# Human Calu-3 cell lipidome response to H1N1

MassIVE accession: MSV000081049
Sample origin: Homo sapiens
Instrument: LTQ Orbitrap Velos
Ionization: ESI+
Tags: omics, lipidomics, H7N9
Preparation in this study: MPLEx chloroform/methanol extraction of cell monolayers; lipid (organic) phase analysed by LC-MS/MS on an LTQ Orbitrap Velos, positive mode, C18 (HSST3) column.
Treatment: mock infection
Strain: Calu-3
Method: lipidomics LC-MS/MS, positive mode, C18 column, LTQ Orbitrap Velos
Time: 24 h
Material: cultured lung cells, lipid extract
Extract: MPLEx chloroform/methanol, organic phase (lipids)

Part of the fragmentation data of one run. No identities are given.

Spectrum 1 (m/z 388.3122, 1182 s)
111.0421	5
133.0839	16
160.0265	6
254.2450	7
269.2438	100
285.2690	6
315.2798	5
328.9545	10
329.9593	8
371.2275	5

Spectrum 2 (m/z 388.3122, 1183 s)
269.2634	43
300.0152	7
324.2259	7
328.2758	16
330.3295	6
343.3015	9
344.1902	8
347.1493	27
370.2649	49
371.1685	100

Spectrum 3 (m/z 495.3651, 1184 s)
104.1059	7
184.0707	13
266.9960	12
267.1595	73
285.1695	100
303.1801	4
435.1640	4
478.3237	3

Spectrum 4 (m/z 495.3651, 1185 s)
183.9881	20
267.0535	100
435.1812	10
436.2231	5
477.2924	5
478.3102	73

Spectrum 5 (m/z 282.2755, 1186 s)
123.1148	10
149.0853	8
153.1985	8
210.1267	9
222.0714	14
246.2759	19
247.2135	56
252.2672	41
264.2499	71
265.1769	100

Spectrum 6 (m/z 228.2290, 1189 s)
128.0944	74
136.0204	22
149.1082	28
155.9154	17
168.0922	19
172.1218	20
174.1863	16
181.2020	29
210.1389	100
211.1363	89

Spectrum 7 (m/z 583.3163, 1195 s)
95.0845	7
98.9831	12
109.0995	5
111.1155	8
155.0082	100
219.1695	5
267.2646	5
341.3003	56
415.4095	6
435.5220	5

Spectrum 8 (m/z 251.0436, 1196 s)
117.1409	7
123.1592	15
135.1336	6
175.0378	25
191.0779	16
193.1929	11
205.1830	8
215.2065	24
233.2653	100
251.0414	22

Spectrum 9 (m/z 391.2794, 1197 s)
113.0466	31
148.9254	90
166.9291	22
260.9474	22
279.0934	100
350.2330	5
373.1974	18

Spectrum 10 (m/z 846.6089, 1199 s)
564.2788	7
605.6004	12
639.8207	6
661.6381	100
662.2541	7
759.5638	13
761.3926	13
814.5315	6
828.4701	8
829.3754	5

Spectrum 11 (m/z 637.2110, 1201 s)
113.0583	17
184.0708	17
381.1426	6
393.0804	18
463.2963	32
469.1119	7
477.3113	6
491.3270	33
525.1717	45
581.2343	100

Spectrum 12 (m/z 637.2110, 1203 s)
449.2619	6
463.3713	18
491.3137	24
577.2819	4
581.2692	100
619.3508	12
628.2839	8

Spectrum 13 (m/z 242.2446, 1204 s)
100.0881	3
143.1174	4
171.1946	6
197.1775	10
224.2181	100
225.1614	26

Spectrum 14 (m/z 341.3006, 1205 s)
137.1138	9
221.1255	24
235.0965	6
245.1110	6
249.2588	10
265.2329	7
267.2213	17
285.2468	16
309.2238	9
323.2301	100

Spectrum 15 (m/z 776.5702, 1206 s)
108.1465	4
184.0706	100
185.0746	11
341.2971	5
596.2016	3
715.5072	3
723.7067	3

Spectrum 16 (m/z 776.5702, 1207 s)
183.9966	33
371.3335	11
491.1946	10
574.5877	10
591.6240	100
717.4398	15
732.3983	13
758.1383	25
758.7678	27
759.6859	11

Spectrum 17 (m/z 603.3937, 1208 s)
249.1282	13
265.2368	22
384.1746	14
501.3962	10
518.4111	31
540.4968	10
542.1583	12
543.3540	18
545.3223	100
585.3021	48

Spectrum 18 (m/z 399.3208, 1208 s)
97.0638	12
109.0636	12
111.0428	5
129.0530	4
199.0703	21
269.1867	6
271.2022	13
299.1583	8
381.3105	34
399.3219	100

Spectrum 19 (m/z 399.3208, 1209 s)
199.1230	11
255.2145	11
257.2416	10
271.1525	16
295.1327	7
299.1485	97
343.1874	8
363.3327	9
381.2949	100
381.9422	6

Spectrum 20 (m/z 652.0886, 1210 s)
115.0739	55
143.0683	100
163.1093	20
164.1123	13
171.0628	26
184.0704	22
219.1711	95
220.1744	59
540.1855	7
596.2526	45

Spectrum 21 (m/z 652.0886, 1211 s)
170.9922	13
219.1530	7
595.3484	11
596.2623	13
633.4216	3
635.0106	100

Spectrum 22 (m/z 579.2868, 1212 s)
117.0085	20
147.1147	37
163.0127	16
279.0140	18
309.0245	15
327.0343	23
391.0053	100
441.3482	54
519.2965	21
523.0980	25

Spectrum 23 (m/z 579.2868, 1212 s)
390.9526	19
441.4109	21
465.1329	100
466.9719	14
519.4213	15
521.3114	9
523.1293	46
524.2020	8
549.0917	12
561.4266	13

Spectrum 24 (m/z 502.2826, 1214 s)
95.0843	3
120.9646	51
121.0996	3
135.1149	4
145.9957	3
164.0061	35
195.0000	5
339.2847	100
361.2664	6
459.2419	17

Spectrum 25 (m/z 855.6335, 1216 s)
375.8051	18
627.3755	22
670.4348	47
726.4214	35
768.6156	40
769.6331	100
770.6172	24
837.6620	26
838.6686	74
855.6248	49

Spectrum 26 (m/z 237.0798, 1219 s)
116.9666	81
134.9769	10
195.0334	100

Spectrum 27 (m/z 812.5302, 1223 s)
207.8896	95
528.3611	7
605.5917	100
627.5966	55
645.5142	10
714.6550	58
725.6028	82
727.3959	10
795.5543	13
812.5238	20

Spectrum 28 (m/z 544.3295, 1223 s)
104.1058	54
146.9797	6
485.2570	100
544.3292	26

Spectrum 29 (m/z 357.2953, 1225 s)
115.0374	40
117.0686	3
227.9219	17
237.9181	4
267.9640	30
285.0074	3
287.0038	17
316.8536	100
317.8575	5
326.8490	24

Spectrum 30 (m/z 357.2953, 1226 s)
113.1317	13
115.0068	35
132.9859	23
227.1111	15
245.1262	100
245.7986	4
297.1044	5
315.3653	3
339.2733	26
357.2950	7

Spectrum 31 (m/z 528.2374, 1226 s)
95.0481	15
97.1000	100
111.1154	98
125.1308	61
133.0842	14
139.1464	22
195.2079	54
201.1089	41
283.2589	45
290.2415	12

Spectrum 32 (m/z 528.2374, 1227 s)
125.0391	4
139.0448	6
195.1509	41
269.2095	6
283.2000	10
297.0981	7
353.1662	100
509.8211	5
510.4359	32
511.2652	64

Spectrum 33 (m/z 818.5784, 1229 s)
487.3541	6
506.3809	6
632.8120	7
633.6846	100
720.6133	7
731.5609	26
733.4320	9
734.3567	6
800.4270	22
801.3885	17

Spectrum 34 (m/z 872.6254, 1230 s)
590.2139	5
687.6754	100
769.3846	6
785.4629	26
787.4354	7
788.3669	6
814.5752	5
828.7268	4
854.5569	12
855.4845	15

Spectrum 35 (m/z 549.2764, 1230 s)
117.0084	3
184.0706	33
185.0747	6
207.9948	31
208.9979	4
342.3037	23
444.2510	25
461.2582	16
462.2606	100
531.2812	3

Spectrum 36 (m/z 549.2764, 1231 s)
184.0685	18
207.9721	17
443.2351	36
444.3472	72
461.4355	21
462.3590	62
514.4330	29
530.5899	16
531.3771	100
532.3524	20

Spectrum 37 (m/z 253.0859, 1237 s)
151.1426	13
169.0720	11
177.1530	12
192.9889	31
195.0170	74
197.1238	9
207.1356	14
211.0245	71
217.1886	13
235.1714	100

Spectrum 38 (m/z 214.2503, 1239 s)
114.1493	25
136.1416	9
154.1985	17
157.0093	16
158.0496	100
172.1784	14
178.1631	16
180.0912	8
196.1087	48
197.0868	32

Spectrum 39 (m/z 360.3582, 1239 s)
119.0841	80
240.2652	34
360.3579	100

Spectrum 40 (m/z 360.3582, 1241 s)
119.0402	37
240.2309	100
242.2210	5
342.3596	6

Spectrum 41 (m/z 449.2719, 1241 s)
91.0532	18
117.0085	26
117.0683	100
147.0184	13
165.0285	8
193.0982	14
243.0147	21
255.1341	56
273.1754	5
409.7804	5

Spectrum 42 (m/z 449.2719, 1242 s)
243.0121	55
255.0703	100
389.2772	12
391.1774	13
392.1883	10
393.1006	78
417.1852	27
431.2380	49
438.9547	9
440.7244	9

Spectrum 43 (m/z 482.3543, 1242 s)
104.1058	100
124.9982	4
133.0842	9
184.0708	18
283.1716	4
482.3534	41

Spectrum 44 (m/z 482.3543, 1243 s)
104.0316	30
283.1317	28
341.3218	7
464.2783	39
465.3596	100
473.7637	4

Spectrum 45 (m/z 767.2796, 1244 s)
399.0725	52
415.1032	25
417.0827	6
433.1135	100
767.2787	81

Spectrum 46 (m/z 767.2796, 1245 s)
399.0712	30
415.0967	100
433.1554	4

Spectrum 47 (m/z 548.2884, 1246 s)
120.9644	3
184.0706	52
189.9847	3
207.9951	27
341.3003	23
443.2463	25
461.2572	100
530.2772	3
548.2874	41

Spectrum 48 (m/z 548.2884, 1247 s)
184.0118	16
207.9533	14
341.3603	4
443.2031	100
444.2953	6
461.2304	76
462.2216	4
530.2834	69
531.3449	22
539.9688	7

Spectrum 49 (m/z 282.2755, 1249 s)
121.1065	7
137.0715	4
149.0771	3
211.1860	29
252.2402	100
264.2362	77
265.2170	67

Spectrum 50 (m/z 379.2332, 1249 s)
101.1209	5
109.0998	10
123.1156	7
143.9590	5
185.9281	4
232.0720	96
250.0826	100
361.2506	7
361.3090	10
379.2373	30

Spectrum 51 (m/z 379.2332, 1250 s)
250.0273	34
362.1612	100

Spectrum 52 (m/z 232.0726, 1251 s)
105.0323	12
174.1254	1
177.0675	1
203.0704	1
204.0780	19
205.0730	1
222.0884	1
232.0725	100

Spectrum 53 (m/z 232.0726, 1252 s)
105.0732	12
139.0801	17
147.1094	10
173.2075	17
174.1534	25
186.0876	13
196.9105	21
199.9759	11
214.0862	69
215.0378	100

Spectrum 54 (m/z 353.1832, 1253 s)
135.0186	3
147.0785	11
147.1148	25
159.0184	48
165.0288	10
211.0488	27
215.0800	13
297.1208	8
323.1723	4
353.1828	100

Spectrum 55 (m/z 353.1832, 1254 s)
83.0519	100
158.9548	90
211.0543	26
215.0127	86
281.2903	45
293.1286	31
297.1447	92
335.2974	60
336.3369	27
353.1866	56

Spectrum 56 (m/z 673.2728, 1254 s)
198.9890	7
331.0813	17
387.1433	20
505.0863	22
561.1483	100
617.2101	66
673.2711	12

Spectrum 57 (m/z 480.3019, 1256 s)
104.1057	20
155.0081	4
181.0233	5
184.0707	7
240.0960	7
308.2905	6
339.2845	100

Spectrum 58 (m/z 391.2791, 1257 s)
95.0845	6
109.0998	4
123.1153	4
148.9887	7
149.0214	100
166.9986	10
167.0316	7
181.0235	52
211.2030	5

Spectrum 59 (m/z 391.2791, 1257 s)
113.0920	20
148.9856	58
166.9355	18
180.9756	11
261.0760	17
279.0732	100
373.2558	8

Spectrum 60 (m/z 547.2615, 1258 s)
220.9940	10
487.3899	10
489.3225	11
490.2455	30
491.1714	88
503.2066	12
506.0348	12
528.3976	10
529.3840	100
530.3492	97

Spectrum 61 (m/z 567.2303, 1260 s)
184.0372	24
478.9726	19
506.1599	19
507.2883	54
508.2786	27
509.3957	100
531.3361	18
548.3204	40
549.4528	96
550.2784	38

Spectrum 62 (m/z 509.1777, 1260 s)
159.0782	38
175.0125	5
184.0708	61
223.0487	100
241.0591	36
321.0247	17
368.2830	33
397.0547	42
453.1167	48
509.1764	24

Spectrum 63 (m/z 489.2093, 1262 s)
117.0085	5
147.0186	16
165.0288	5
241.0591	3
321.0243	67
377.0863	100
433.1479	19
489.2093	28

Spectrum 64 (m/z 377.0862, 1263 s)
117.0086	5
147.0187	45
165.0289	14
175.0130	9
223.0488	12
241.0591	9
244.9940	3
321.0245	100
377.0867	93

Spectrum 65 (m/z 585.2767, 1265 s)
96.9078	3
97.0749	100
177.1096	5
242.1390	4
321.0166	4
392.8862	4
396.4889	4
440.3230	4
499.2013	9
547.4893	4

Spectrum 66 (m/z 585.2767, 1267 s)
371.4067	13
499.5789	9
500.3063	9
525.2121	11
527.2852	11
549.0653	12
567.4003	100
568.4481	31
576.0001	12
576.9377	11

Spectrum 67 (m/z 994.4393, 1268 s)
605.6740	55
687.8828	61
710.5759	65
772.7483	54
808.5427	61
909.6753	75
912.1891	71
934.5605	65
950.8165	65
965.4280	100

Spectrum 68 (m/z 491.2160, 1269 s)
147.0193	6
321.0227	6
322.0276	13
323.0295	16
377.0869	5
378.0891	21
379.0914	39
434.1510	15
435.1532	59
491.2137	100

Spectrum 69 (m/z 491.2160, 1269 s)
377.1083	5
378.1765	10
379.1498	16
433.2176	5
434.1049	31
435.1568	100
435.9299	10
473.4338	6

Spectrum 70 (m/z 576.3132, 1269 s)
95.0842	10
119.0841	96
133.0635	13
133.0839	13
184.0705	12
263.1255	13
277.2142	11
377.0856	55
409.1034	12
433.1484	100

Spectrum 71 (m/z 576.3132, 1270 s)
413.3747	6
433.1081	100
489.3595	7
520.3488	4
531.3619	38
541.4135	6
557.6539	6
558.5120	10
559.3335	36
568.2247	6

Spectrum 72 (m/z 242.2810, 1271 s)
182.0347	38
183.1296	31
184.0220	8
186.1260	19
188.9884	31
196.1024	31
197.1682	17
200.7954	19
224.2280	55
224.9467	100

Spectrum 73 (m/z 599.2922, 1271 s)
107.0475	11
128.0683	6
163.1094	68
219.1710	100
244.9384	6
331.2315	7
349.8643	6
361.0404	8
443.9979	6
458.0554	6

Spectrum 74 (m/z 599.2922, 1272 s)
455.0561	13
467.3698	12
470.3392	100
514.2326	11
526.2974	39
539.2249	35
555.2773	28
581.3214	32
582.3618	35
591.3643	12

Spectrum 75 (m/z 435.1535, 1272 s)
98.9830	18
147.1146	5
210.9467	4
224.9756	4
244.9938	6
245.9972	5
246.9982	10
323.0295	5
379.0916	11
435.1532	100

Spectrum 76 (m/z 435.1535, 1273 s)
228.9812	15
281.1069	11
320.9776	16
322.9431	71
324.9099	19
335.1994	10
337.1919	36
378.1547	32
379.1292	100
417.2886	12

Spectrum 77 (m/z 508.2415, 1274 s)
104.1057	4
147.1154	6
155.0083	13
223.0492	4
239.0438	5
321.0242	29
367.2795	100
397.0541	3
453.1168	12

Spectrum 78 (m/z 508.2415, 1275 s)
367.2589	100
421.2180	24
490.3362	5
491.2344	15

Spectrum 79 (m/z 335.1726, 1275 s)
215.1398	4
223.0483	6
243.1709	17
269.1858	2
271.2016	10
277.1324	2
279.1105	12
283.1424	2
295.1417	9
335.1725	100

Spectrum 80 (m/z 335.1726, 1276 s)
204.9923	4
213.0482	9
215.1133	8
222.9379	18
243.1122	53
271.1443	45
277.2183	8
279.0365	100
281.0895	8
317.2907	6

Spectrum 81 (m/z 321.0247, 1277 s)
143.0836	8
146.9436	100
165.0099	6
175.0012	18
223.0368	14
239.0742	7
241.0551	57
254.9550	26
290.3373	9
303.1614	19

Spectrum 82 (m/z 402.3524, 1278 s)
283.1706	100
284.1711	10
347.1632	10
380.8705	3

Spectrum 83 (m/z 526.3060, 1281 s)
95.0844	4
106.0485	98
133.0841	48
155.0084	18
173.0179	7
177.1098	15
327.1966	8
341.3004	100
354.2977	5
423.2180	6

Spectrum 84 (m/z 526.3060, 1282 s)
327.2452	6
341.2303	14
421.2197	5
508.3283	100
509.3809	41
509.9940	3

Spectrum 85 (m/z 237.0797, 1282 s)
116.9665	53
134.9768	8
195.0333	100
237.0802	12

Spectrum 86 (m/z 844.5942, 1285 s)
184.0547	3
582.1749	3
659.7017	100
757.7646	8
782.9945	5
785.4562	5
801.6923	5
826.6063	5
827.6273	5
828.8573	3

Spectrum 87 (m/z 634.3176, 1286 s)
95.0845	11
121.0635	12
128.1054	100
133.0843	17
146.1155	30
184.0710	37
247.2025	16
291.2279	13
495.0691	26
496.0732	10

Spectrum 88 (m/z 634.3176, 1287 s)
146.1200	28
433.2032	4
518.0817	4
522.0582	9
549.0541	6
578.2089	26
599.4229	6
616.3174	79
617.4326	100
618.3316	5

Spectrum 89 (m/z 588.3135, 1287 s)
100.1109	100
377.0864	11
433.1480	30

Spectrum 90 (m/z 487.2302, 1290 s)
217.0533	4
235.0646	61
281.0188	100
431.1664	11

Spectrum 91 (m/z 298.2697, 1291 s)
88.0639	95
237.2296	10
245.1318	19
251.1865	11
252.2382	10
262.2152	18
263.2213	87
268.2832	12
280.1854	100
281.2072	72

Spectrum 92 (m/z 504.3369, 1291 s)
104.1058	41
445.2630	100
504.3353	27

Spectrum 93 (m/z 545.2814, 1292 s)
104.1056	28
187.1300	44
235.1051	31
281.0667	20
283.2594	48
284.2616	12
353.1835	8
485.2550	13
486.2591	32
487.2299	100

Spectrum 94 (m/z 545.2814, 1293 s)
187.1487	6
283.2707	11
485.1350	5
486.3107	16
487.2164	100
502.3077	3
527.3318	18
528.2726	9

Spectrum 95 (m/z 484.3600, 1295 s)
104.1057	100
105.1089	37
106.1093	5
184.0708	13
185.0741	6
186.0753	4
484.3593	78

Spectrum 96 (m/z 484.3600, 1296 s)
104.0723	100
105.0841	42
106.1466	10
185.1011	4
424.2028	7
425.2964	5
466.4952	20
467.3031	48
475.4577	5

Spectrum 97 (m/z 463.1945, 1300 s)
161.0339	19
163.0495	33
165.0652	7
177.0650	21
179.0442	13
193.0595	54
197.0544	5
211.0699	11
257.0302	100
463.1930	20

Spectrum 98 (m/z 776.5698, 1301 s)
147.1922	4
184.0706	100
185.0741	12
221.7690	4
241.2232	4
292.9757	4
365.9021	4
428.1683	3
636.9259	4
639.5200	4

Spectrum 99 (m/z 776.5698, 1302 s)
184.0349	12
504.2987	11
545.3706	7
570.1459	7
591.6536	100
676.4147	8
700.3466	9
733.9796	10
758.3926	32
759.4376	13

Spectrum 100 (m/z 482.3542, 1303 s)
104.1056	100
124.9981	3
184.0705	16
482.3530	40

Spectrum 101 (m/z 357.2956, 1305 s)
115.0375	26
267.9641	5
287.0035	13
296.2908	100
316.8536	18

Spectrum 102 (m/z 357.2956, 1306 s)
113.0382	8
115.0992	18
133.0417	12
227.1731	10
245.2018	71
296.2833	100
297.2930	7
321.3913	11
339.2527	39
340.1709	15

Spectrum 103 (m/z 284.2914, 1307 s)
224.0983	9
234.2207	9
240.1722	7
241.1579	10
248.2576	24
252.2256	9
254.3138	25
265.0825	9
266.2484	100
267.2008	43

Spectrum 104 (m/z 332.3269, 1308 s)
91.0531	15
119.0840	7
212.2344	2
240.2652	24
248.1978	3
290.2438	6
332.3268	100

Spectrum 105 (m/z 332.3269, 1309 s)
237.3019	9
247.0070	10
253.9523	10
272.2542	18
286.2057	12
290.3217	91
296.1693	17
314.3307	100
315.2514	86
323.2657	11

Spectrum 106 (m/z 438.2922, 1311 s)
266.2804	100
284.2908	43
364.2562	11
420.2818	20
438.2917	19

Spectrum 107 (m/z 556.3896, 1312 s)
104.1057	100
184.0707	21
283.2594	3
556.3893	51

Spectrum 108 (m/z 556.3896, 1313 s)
229.1778	33
283.2941	47
371.2733	26
469.3580	19
496.4065	30
497.3976	32
498.5738	17
538.4205	44
539.4164	100
548.2057	26

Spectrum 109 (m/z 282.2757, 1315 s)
135.0346	3
149.1655	4
151.1404	4
212.1767	6
226.2141	4
247.2347	46
252.2751	29
264.2219	33
265.1988	100
282.2767	28

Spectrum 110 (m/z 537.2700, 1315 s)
91.0530	8
105.0321	14
115.0527	15
117.0682	10
149.0427	9
193.0982	100
217.0977	9
295.1439	7
299.0576	8
300.0576	8

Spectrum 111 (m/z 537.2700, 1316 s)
193.0957	16
281.0878	12
295.1855	38
297.2015	13
321.2202	12
399.1605	81
417.1995	17
504.1096	23
519.2250	43
520.1444	100

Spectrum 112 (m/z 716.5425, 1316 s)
97.1000	5
111.1154	4
117.0894	14
131.0683	4
133.0841	100
175.0944	3
177.1096	25
184.0706	21
191.1402	4

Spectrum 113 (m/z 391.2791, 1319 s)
113.0721	29
148.9783	66
166.9659	18
260.1856	4
261.1129	23
279.1010	100
373.3096	10

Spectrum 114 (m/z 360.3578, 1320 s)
91.0532	3
119.0841	77
136.1103	6
240.2653	23
242.2809	3
360.3580	100

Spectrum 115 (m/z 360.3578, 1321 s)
119.0494	59
136.1075	5
240.2382	100
242.3023	18
268.3288	5
342.3173	5

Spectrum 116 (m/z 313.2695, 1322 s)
91.0531	35
95.0844	45
105.0322	57
109.0999	31
111.0427	55
129.0532	39
183.0990	30
193.0981	46
255.8867	51
313.2710	100

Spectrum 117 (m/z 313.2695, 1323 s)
85.0403	100
183.0596	17
205.0636	40
211.1495	48
229.2213	18
253.2147	24
267.1306	18
271.1095	19
283.2276	25
295.1832	62

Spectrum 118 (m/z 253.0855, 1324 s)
95.0843	14
108.9252	41
109.0998	18
116.9665	37
132.9612	17
150.9537	17
168.9817	100
192.9996	18
195.0332	33
229.9201	35
